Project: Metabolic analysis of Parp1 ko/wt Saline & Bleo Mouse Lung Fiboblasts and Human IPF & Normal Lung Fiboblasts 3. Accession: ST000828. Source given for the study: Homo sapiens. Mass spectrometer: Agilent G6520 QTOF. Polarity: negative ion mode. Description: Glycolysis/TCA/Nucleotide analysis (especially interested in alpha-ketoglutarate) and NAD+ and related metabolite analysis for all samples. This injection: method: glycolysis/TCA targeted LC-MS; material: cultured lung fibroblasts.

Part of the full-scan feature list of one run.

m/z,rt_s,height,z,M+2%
176.049,1237,7.0e2,-,-
170.835,1237,6.3e2,-,-
959.985,1239,1.9e3,-,-
176.985,1239,8.1e2,-,-
248.887,1240,6.1e2,-,-
211.928,1240,5.9e2,-,-
345.015,1242,1.8e3,-,-
427.017,1242,1.8e3,-,-
882.024,1242,1.7e3,-,-
1063.017,1242,1.2e3,-,-
1008.001,1242,1.1e3,-,-
241.216,1242,1.1e3,-,-
303.230,1242,9.8e2,-,-
989.008,1242,8.9e2,-,-
909.052,1242,8.3e2,-,-
725.534,1242,8.1e2,-,-
961.006,1242,7.9e2,-,-
867.001,1242,7.7e2,1,-
866.002,1242,7.4e2,-,-
1032.010,1242,6.7e2,-,-
707.996,1242,6.4e2,-,-
227.202,1244,8.6e2,-,-
156.946,1244,8.2e2,-,-
1010.022,1245,9.0e2,-,-
285.098,1246,8.4e2,-,-
208.070,1246,6.8e2,-,-
299.004,1246,6.7e2,-,-
261.057,1247,1.4e3,-,-
150.942,1247,6.5e2,-,-
487.280,1248,7.6e2,-,-
214.913,1248,6.9e2,-,-
1046.006,1250,1.5e3,-,-
281.248,1250,1.4e3,-,-
693.971,1250,1.4e3,-,-
603.956,1250,1.4e3,-,-
796.017,1250,1.4e3,-,-
443.016,1250,1.3e3,1,-
940.004,1250,1.3e3,-,-
883.002,1250,1.1e3,-,-
201.038,1250,8.6e2,-,-
221.021,1250,7.8e2,-,-
345.087,1250,6.3e2,-,-
336.898,1251,1.2e3,-,-
479.970,1251,1.1e3,-,-
332.916,1251,7.1e2,-,-
230.913,1251,6.7e2,-,-
249.036,1252,1.8e3,-,-
155.945,1252,9.4e2,-,-
274.052,1252,6.0e2,-,-
305.021,1253,1.5e3,-,-
116.969,1253,1.3e3,-,-
223.019,1253,1.3e3,-,-
1174.222,1253,1.1e3,-,-
113.020,1253,9.3e2,-,-
314.905,1253,5.9e2,-,-
132.937,1254,1.5e3,-,-
284.266,1254,1.0e3,-,-
1007.985,1254,7.0e2,-,-
330.916,1255,1.4e3,-,-
152.937,1255,7.6e2,-,-
364.886,1257,8.2e2,-,-
325.019,1257,7.4e2,-,-
152.934,1257,7.1e2,-,-
168.910,1258,7.9e2,-,-
248.883,1258,6.7e2,-,-
176.983,1259,8.2e2,-,-
982.385,1260,7.0e2,-,-
233.924,1261,1.6e3,-,-
119.135,1261,1.0e3,-,-
219.847,1261,5.7e2,-,-
246.889,1262,1.1e3,-,-
284.269,1262,6.4e2,-,-
132.865,1262,5.8e2,-,-
134.892,1264,1.1e3,-,-
230.916,1264,6.9e2,-,-
197.040,1265,8.3e2,-,-
192.957,1266,8.8e2,-,-
332.911,1266,8.6e2,-,-
984.009,1267,1.1e3,-,-
983.998,1268,1.2e3,-,-
744.083,1268,8.2e2,1,-
487.284,1269,1.0e3,1,-
192.902,1271,7.5e2,-,-
257.821,1271,6.1e2,-,-
132.937,1272,1.7e3,-,-
194.906,1272,1.1e3,-,-
371.535,1272,8.8e2,-,-
193.055,1274,7.6e2,-,-
402.011,1275,1.2e3,-,-
248.044,1275,7.0e2,-,-
284.269,1275,5.9e2,-,-
330.917,1276,1.6e3,-,-
119.136,1276,1.0e3,-,-
248.888,1276,6.8e2,-,-
519.931,1277,1.3e3,-,-
115.075,1277,7.6e2,-,-
503.958,1277,6.3e2,-,-
402.009,1278,1.2e3,-,-
116.968,1278,9.9e2,-,-
281.248,1279,7.3e2,-,-
